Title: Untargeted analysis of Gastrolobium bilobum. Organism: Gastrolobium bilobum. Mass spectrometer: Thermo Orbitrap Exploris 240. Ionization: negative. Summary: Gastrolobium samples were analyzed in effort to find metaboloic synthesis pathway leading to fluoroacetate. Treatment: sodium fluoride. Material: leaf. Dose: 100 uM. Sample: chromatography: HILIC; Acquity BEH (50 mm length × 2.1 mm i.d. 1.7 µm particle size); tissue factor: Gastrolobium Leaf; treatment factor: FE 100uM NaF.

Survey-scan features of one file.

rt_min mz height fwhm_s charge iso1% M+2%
0.96 227.0523 5.1e4 1 - - -
0.96 340.9213 8.8e4 3 - - -
0.96 241.9998 6.2e4 2 - - -
0.97 337.0780 1.0e5 2 - - -
0.97 190.0543 6.2e4 3 - - -
0.97 146.9223 5.7e4 2 - - -
0.97 292.0310 5.0e5 8 - - -
0.97 281.0990 2.5e5 3 - - -
0.97 280.9158 1.0e5 3 - - -
0.97 68.0142 5.1e4 5 - - -
0.98 318.0287 1.6e5 2 - - -
0.98 230.9677 9.6e4 1 - - -
0.98 219.1067 2.7e5 2 - - -
0.98 160.0614 5.6e4 1 - - -
0.98 383.0812 1.1e5 3 - - -
0.98 405.0061 8.5e4 4 - - -
0.98 60.9931 7.2e4 1 - - -
0.98 227.9927 5.5e4 1 - - -
0.99 66.0098 7.5e4 2 - - -
0.99 489.1795 6.6e4 1 - - -
0.99 345.9632 6.4e4 3 - - -
0.99 446.0396 1.2e5 2 - - -
0.99 231.9241 1.2e5 2 - - -
0.99 286.0907 1.5e5 3 - - -
0.99 253.9928 1.4e5 1 - - -
0.99 303.0811 1.4e5 2 - - -
0.99 414.1019 1.2e5 2 - - -
0.99 191.0145 1.1e5 2 - - -
0.99 63.5043 9.7e4 2 - - -
0.99 183.9917 6.1e4 3 - - -
1.00 352.0887 1.8e5 2 - - -
1.00 353.1090 1.6e5 9 - - -
1.00 307.9348 1.4e5 5 - - -
1.00 78.9180 1.9e5 4 - - -
1.00 80.9166 2.3e5 1 - - -
1.00 120.0316 1.8e5 5 - - -
1.00 75.0088 8.3e4 1 - - -
1.00 116.9286 2.8e5 5 - - -
1.00 254.0377 1.8e5 4 - - -
1.00 115.0038 1.4e5 2 - - -
1.01 101.9337 2.0e5 4 - - -
1.01 308.9555 2.7e5 5 - - -
1.01 331.9478 5.4e5 5 - - -
1.01 309.0464 4.1e5 4 - - -
1.01 254.0013 3.1e5 6 - - -
1.01 226.9846 2.9e5 5 - - -
1.01 318.9320 1.6e5 2 - - -
1.01 405.0941 1.4e5 4 - - -
1.02 175.0612 3.4e5 7 - - -
1.02 59.0133 1.4e5 4 - - -
1.02 245.0070 2.1e5 3 - - -
1.02 369.0075 1.6e5 5 - - -
1.02 393.0312 1.0e5 1 - - -
1.02 227.0082 3.1e5 4 - - -
1.02 242.0001 9.9e4 2 - - -
1.02 418.9554 1.7e5 5 - - -
1.03 80.9169 3.7e5 1 - - -
1.03 117.0193 2.0e5 4 - - -
1.03 256.9706 4.0e5 6 - - -
1.03 365.0732 2.4e5 1 - - -
1.03 80.9748 1.6e5 3 - - -
1.03 362.9697 1.6e5 2 - - -
1.03 191.0145 1.3e5 2 - - -
1.03 428.0318 1.3e5 1 - - -
1.03 166.9962 5.8e5 5 - - -
1.03 274.9485 5.3e5 4 - - -
1.03 288.9572 1.7e5 2 - - -
1.03 384.9820 1.2e5 1 - - -
1.03 222.7648 4.9e5 3 - - -
1.03 230.9980 3.0e5 5 - - -
1.03 517.2114 1.6e5 3 - - -
1.03 332.9494 1.4e5 1 - - -
1.03 113.9914 1.3e5 1 - - -
1.03 383.0793 1.3e5 1 - - -
1.04 435.9582 3.1e5 4 - - -
1.04 259.0071 3.2e5 5 - - -
1.04 189.0041 2.2e5 4 - - -
1.04 356.0127 2.0e5 3 - - -
1.04 174.0169 4.3e5 4 - - -
1.04 182.9701 3.3e5 5 - - -
1.04 308.9840 3.3e5 2 - - -
1.04 56.7495 1.1e5 5 - - -
1.04 172.9992 2.1e5 2 - - -
1.04 197.0067 2.0e5 4 - - -
1.04 272.9246 1.9e5 2 - - -
1.04 425.0030 1.9e5 4 - - -
1.04 291.9467 1.8e5 4 - - -
1.05 63.5043 1.6e5 3 - - -
1.05 83.0138 4.4e5 5 - - -
1.05 80.9170 3.8e5 2 - - -
1.05 410.0212 2.9e5 4 - - -
1.05 415.0131 2.8e5 4 - - -
1.05 430.9868 2.2e5 4 - - -
1.05 324.9581 1.5e5 4 - - -
1.05 220.7668 2.4e5 2 - - -
1.05 381.0310 2.0e5 4 - - -
1.05 257.9868 1.6e5 5 - - -
1.05 178.8152 4.8e5 5 - - -
1.05 73.0295 3.5e5 6 - - -
1.05 78.9191 2.9e5 4 - - -
1.05 401.9478 2.3e5 2 - - -
1.05 503.1960 2.0e5 3 - - -
1.05 226.7611 1.5e5 2 - - -
1.05 211.9861 1.0e5 1 - - -
1.05 101.0244 3.4e5 6 - - -
1.05 272.0260 2.9e5 4 - - -
1.05 477.1042 2.1e5 3 - - -
1.05 63.5043 1.5e5 1 - - -
1.05 321.0462 1.4e5 1 - - -
1.05 233.9299 1.4e5 1 - - -
1.05 176.0193 1.1e5 3 - - -
1.06 61.9876 3.5e5 3 - - -
1.06 176.8173 3.5e5 3 - - -
1.06 224.7628 3.4e5 3 - - -
1.06 180.8129 3.0e5 4 - - -
1.06 399.9362 1.7e5 1 - - -
1.06 307.0174 2.1e5 4 - - -
1.06 194.0459 1.8e5 2 - - -
1.06 150.0561 1.6e5 3 - - -
1.06 61.9892 1.4e5 2 - - -
1.06 175.0131 4.6e5 5 - - -
1.06 250.0027 3.1e5 5 - - -
1.06 368.0451 3.1e5 4 - - -
1.06 115.0037 2.6e5 4 - - -
1.07 147.0299 6.3e5 1 - - -
1.07 280.0309 2.1e5 4 - - -
1.07 86.0328 1.0e5 2 - - -
1.07 368.0621 1.9e5 1 - - -
1.07 405.0062 1.4e5 1 - - -
1.07 130.0227 4.5e5 4 - - -
1.07 275.0408 1.7e5 2 - - -
1.07 348.0151 1.5e5 3 - - -
1.08 239.0298 2.9e5 7 - - -
1.08 60.9931 7.9e4 2 - - -
1.08 336.9992 3.3e5 2 - - -
1.08 382.0628 3.0e5 2 - - -
1.08 339.1047 1.6e5 2 - - -
1.08 357.0051 3.3e5 2 - - -
1.08 101.0132 8.1e4 3 - - -
1.08 322.1144 2.8e5 2 - - -
1.08 375.0157 1.5e5 1 - - -
1.09 223.0459 8.4e4 2 - - -
1.09 278.1245 7.9e4 2 - - -
1.09 234.8322 6.9e4 3 - - -
1.09 190.0357 4.4e5 4 - - -
1.09 236.0413 2.9e5 3 - - -
1.09 102.0196 1.1e5 3 - - -
1.09 197.1133 1.0e5 2 - - -
1.09 296.9814 1.0e5 4 - - -
1.09 492.3141 1.2e5 2 - - -
1.09 113.9914 9.0e4 2 - - -
1.09 66.0096 7.6e4 1 - - -
1.10 177.0405 1.1e5 3 - - -
1.10 61.9884 4.9e5 1 - - -
1.10 294.0284 9.8e4 3 - - -
1.10 198.1169 5.9e4 1 - - -
1.10 163.0248 1.7e5 6 - - -
1.10 173.0201 1.2e5 1 - - -
1.10 87.0088 5.2e4 3 - - -
1.11 145.0143 5.8e5 1 - - -
1.11 184.0747 1.2e5 2 - - -
1.11 206.1033 9.0e4 2 - - -
1.11 147.0186 5.6e4 2 - - -
1.11 211.0936 1.7e5 2 - - -
1.12 161.0820 6.5e4 3 - - -
1.12 80.0016 5.8e4 1 - - -
1.12 551.2715 5.1e4 1 - - -
1.12 93.0079 4.7e5 22 - - -
1.12 263.0408 2.7e5 3 1 16 -
1.12 291.0358 6.0e4 1 - - -
1.12 281.0514 3.9e5 2 1 14 -
1.12 449.2029 1.0e5 3 - - -
1.12 267.0358 8.4e4 2 - - -
1.12 249.0252 6.0e4 1 - - -
1.12 101.0136 5.9e4 1 - - -
1.13 433.2081 2.1e5 2 1 28 -
1.13 337.0777 1.2e5 2 - - -
1.13 197.0067 6.5e4 1 - - -
1.13 319.0672 6.3e4 2 - - -
1.13 337.0188 6.8e4 5 - - -
1.13 173.0455 6.4e4 3 - - -
1.13 368.0453 5.6e4 2 - - -
1.13 325.0778 1.6e5 1 - - -
1.13 292.0310 1.1e5 2 - - -
1.13 309.0463 1.1e5 3 - - -
1.13 88.0040 1.0e5 5 - - -
1.13 243.0685 8.4e4 1 - - -
1.13 68.9954 5.7e4 1 - - -
1.13 434.0940 1.3e5 2 - - -
1.13 230.9982 9.7e4 5 - - -
1.13 304.0287 7.8e4 2 - - -
1.13 450.1984 6.5e4 1 - - -
1.13 231.9241 5.9e4 1 - - -
1.13 308.9841 5.7e4 2 - - -
1.14 242.0671 1.8e5 2 - - -
1.14 353.1091 1.4e5 2 - - -
1.14 228.0838 1.1e5 3 - - -
1.14 547.1566 5.2e4 1 - - -
1.14 215.0925 1.4e5 2 - - -
1.14 175.0612 1.1e5 3 - - -
1.14 129.9364 1.1e5 10 - - -
1.14 331.9480 1.0e5 4 - - -
1.14 554.9965 7.2e4 3 - - -
1.14 405.0062 6.7e4 4 - - -
1.14 347.0117 6.7e4 1 - - -
1.14 344.9789 5.8e4 4 - - -
1.14 118.9926 1.1e5 3 - - -
1.14 146.9234 6.0e4 3 - - -
1.14 82.9719 5.4e4 1 - - -
1.14 280.0312 1.8e5 2 - - -
1.14 132.9918 1.5e5 8 - - -
1.14 128.9596 1.3e5 9 - - -
1.14 272.9433 8.9e4 3 - - -
1.14 226.0124 8.6e4 4 - - -
1.15 417.0788 5.4e5 3 1 26 -
1.15 287.1502 2.1e5 2 - - -
1.15 66.0098 8.7e4 5 - - -
1.15 307.9348 1.3e5 4 - - -
1.15 245.0070 9.0e4 4 - - -
1.15 200.0565 5.7e4 1 - - -
1.15 256.0198 5.0e5 7 1 16 -
1.15 229.9970 3.3e5 5 - - -
1.15 400.9449 1.0e5 3 - - -
1.15 323.0234 7.6e4 2 - - -
1.15 351.0571 1.6e5 3 - - -
1.15 340.9213 9.4e4 5 - - -
1.15 487.1315 6.0e4 1 - - -
1.15 257.9868 5.6e4 3 - - -
1.16 317.0879 7.9e4 2 - - -
1.16 178.8153 6.2e4 3 - - -
1.16 291.9474 5.3e4 6 - - -
1.16 245.0683 1.8e5 3 - - -
1.16 383.9903 1.3e5 2 - - -
1.16 388.9924 1.3e5 3 - - -
1.16 327.0236 1.1e5 3 - - -
1.16 281.0443 7.5e4 2 - - -
1.16 246.0722 7.0e4 2 - - -
1.16 159.0300 6.1e4 3 - - -
1.16 342.9870 2.9e5 3 - - -
1.16 250.0027 1.3e5 4 - - -
1.16 68.0016 1.1e5 2 - - -
1.16 270.9459 7.8e4 2 - - -
1.16 407.0521 2.7e5 4 - - -
1.16 116.9285 1.6e5 10 - - -
1.16 280.9158 1.4e5 2 - - -
1.16 262.9051 5.3e4 2 - - -
1.17 149.0455 5.1e5 7 1 10 -
1.17 311.0497 2.0e5 3 - - -
1.17 309.0679 1.9e5 3 - - -
1.17 360.9982 9.5e4 2 - - -
1.17 321.0827 9.4e4 5 - - -
1.17 134.0471 5.1e4 1 - - -
1.17 292.0775 1.0e5 4 - - -
1.17 333.0941 1.1e5 3 - - -
1.17 129.9758 8.7e4 6 - - -
1.17 436.8749 7.5e4 3 - - -
1.17 332.0732 5.2e4 1 - - -
1.17 282.0395 1.7e5 3 - - -
1.17 68.9959 8.2e4 5 - - -
1.17 233.9363 7.1e4 3 - - -
1.17 57.9757 6.8e4 3 - - -
1.17 337.0411 5.8e4 2 - - -
1.17 410.9744 5.6e4 3 - - -
1.17 391.1361 3.7e5 2 1 25 -
1.18 227.0571 1.1e5 4 - - -
1.18 310.0709 7.6e4 1 - - -
1.18 219.0079 5.8e4 1 - - -
1.18 302.0455 9.1e4 4 - - -
1.18 131.0350 8.9e4 4 - - -
1.18 112.0122 5.4e4 1 - - -
1.18 291.0835 6.6e4 2 - - -
1.18 325.1141 4.3e5 3 1 17 -
1.19 272.0260 2.6e5 6 - - -
1.19 185.0222 1.5e5 3 - - -
1.19 323.0233 6.8e4 4 - - -
1.19 390.8702 7.2e4 6 - - -
1.19 328.0787 4.2e5 2 1 22 -
1.19 315.0854 6.9e4 3 - - -
1.19 342.1042 5.5e5 2 1 22 -
1.19 147.0663 3.8e5 4 - - -
1.19 187.0193 6.9e4 2 - - -
1.20 325.1844 6.8e4 4 - - -
1.20 68.0142 6.3e4 2 - - -
1.20 163.9288 5.3e4 5 - - -
1.20 173.9262 2.1e5 9 - - -
1.20 308.0741 6.0e4 2 - - -
1.20 207.9186 2.9e5 7 - - -
1.20 212.0412 1.6e5 3 - - -
1.20 554.9966 5.9e4 4 - - -
1.21 239.9035 8.9e4 2 - - -
1.21 234.0619 7.3e4 2 - - -
1.21 425.1949 1.8e5 2 - - -
1.21 93.0206 1.5e5 1 - - -
1.21 245.8948 1.4e5 4 - - -
1.21 248.9218 9.8e4 6 - - -
1.21 80.0016 6.1e4 3 - - -
1.21 294.0469 6.0e4 2 - - -
1.21 243.8993 3.0e5 4 - - -
1.21 84.0091 2.6e5 2 - - -
1.21 474.2344 9.8e4 2 - - -
1.21 240.9022 8.9e4 3 - - -
1.21 124.9840 8.5e4 4 - - -
1.22 146.9660 5.7e5 5 - - -
1.22 186.8976 1.5e5 5 - - -
1.22 168.8871 1.1e5 4 - - -
1.22 71.0139 8.9e4 3 - - -
1.22 503.2114 8.2e4 2 - - -
1.22 275.0521 6.9e4 2 - - -
1.22 326.9036 5.9e4 1 - - -
1.22 195.9061 5.6e4 3 - - -
1.22 453.2172 2.8e5 2 1 27 -
1.22 253.0314 2.1e5 9 1 21 -
1.22 224.9088 1.7e5 5 - - -
1.22 444.1725 1.2e5 2 - - -
1.22 212.8848 1.6e5 5 - - -
1.22 311.1686 7.2e4 5 - - -
1.22 305.0042 5.9e4 1 - - -
1.22 265.8772 5.4e4 1 - - -
1.23 325.1505 6.2e4 3 - - -
1.23 408.1514 6.1e4 2 - - -
1.23 213.8831 8.4e4 5 - - -
1.23 547.1570 6.6e4 3 - - -
1.23 479.1603 6.5e4 2 - - -
1.23 188.8947 6.3e4 2 - - -
1.23 388.0923 5.1e4 3 - - -
1.23 461.1667 1.9e5 2 1 35 -
1.23 215.8803 7.3e4 4 - - -
1.23 68.9958 7.0e4 1 - - -
1.23 451.1377 5.5e4 2 - - -
1.23 281.0515 2.9e5 4 - - -
1.24 478.1566 2.5e5 2 - - -
1.24 171.9469 7.9e4 3 - - -
1.24 195.8552 7.5e4 2 - - -
1.24 377.1088 6.0e4 2 - - -
1.24 342.1407 5.3e4 2 - - -
1.24 89.0244 5.2e5 4 1 7 -
1.24 394.0992 6.1e4 2 - - -
1.24 466.1930 1.2e5 4 - - -
1.24 194.9243 7.1e4 12 - - -
1.24 323.1350 1.4e5 5 - - -
1.24 506.1881 9.3e4 1 - - -
1.24 159.8868 6.7e4 4 - - -
1.24 226.9093 5.8e4 3 - - -
1.24 285.9087 5.4e4 4 - - -
1.25 89.0244 6.2e5 1 - - -
1.25 336.8589 1.7e5 5 - - -
1.25 258.9159 1.4e5 5 - - -
1.25 188.8614 9.6e4 6 - - -
1.25 489.1976 6.6e4 1 - - -
1.25 182.8967 6.1e4 3 - - -
1.25 311.1348 5.3e4 5 - - -
1.25 340.1248 7.4e4 4 - - -
1.25 172.8679 7.3e4 3 - - -
1.25 188.9492 7.0e4 4 - - -
1.25 335.8912 5.8e4 4 - - -
1.25 161.8845 5.6e4 6 - - -
1.25 170.8709 1.2e5 3 - - -
1.25 568.2607 5.2e4 1 - - -
1.25 450.1979 3.2e5 3 - - -
1.25 189.0768 2.8e5 3 - - -
1.25 180.8996 1.6e5 5 - - -
1.25 144.9433 6.5e4 6 - - -
1.25 328.1252 5.8e4 3 - - -
1.26 386.8412 1.6e5 4 - - -
1.26 192.9287 1.5e5 6 - - -
1.26 228.9995 9.4e4 2 - - -
1.26 189.9315 1.5e5 9 - - -
1.26 165.0226 7.8e4 5 - - -
1.26 209.0666 5.1e4 5 - - -
1.26 370.1439 1.1e5 3 - - -
1.26 250.0429 8.0e4 2 - - -
1.26 162.8934 6.4e4 3 - - -
1.26 434.2112 6.3e4 5 - - -
1.26 307.8561 6.1e4 5 - - -
1.26 360.1151 5.6e4 2 - - -
1.26 93.0079 4.6e5 5 - - -
1.26 161.0820 1.5e5 3 - - -
1.26 245.9842 1.5e5 7 - - -
1.26 199.8869 8.3e4 5 - - -
1.26 427.1613 6.6e4 3 - - -
1.26 487.1244 5.7e4 2 - - -
1.26 456.1721 5.7e4 1 - - -
1.26 338.8592 5.4e4 4 - - -
1.27 197.8898 2.4e5 4 - - -
1.27 361.1083 1.1e5 2 - - -
1.27 179.0384 7.1e4 4 - - -
1.27 143.8652 1.0e5 5 - - -
1.27 146.9234 9.1e4 6 - - -
1.27 359.1115 3.6e5 3 - - -
1.27 118.0227 5.1e5 1 - - -
1.27 437.1274 2.5e5 3 - - -
1.27 233.9298 9.8e4 9 - - -
1.28 191.9320 6.6e4 3 - - -
1.28 103.0036 4.1e5 1 - - -
1.28 135.0425 5.2e4 1 - - -
1.28 427.1453 9.3e4 1 - - -
1.28 227.0539 7.1e4 1 - - -
1.28 441.1615 4.6e5 1 1 31 12
1.28 410.0515 9.5e4 2 - - -
1.29 201.9969 1.3e5 4 - - -
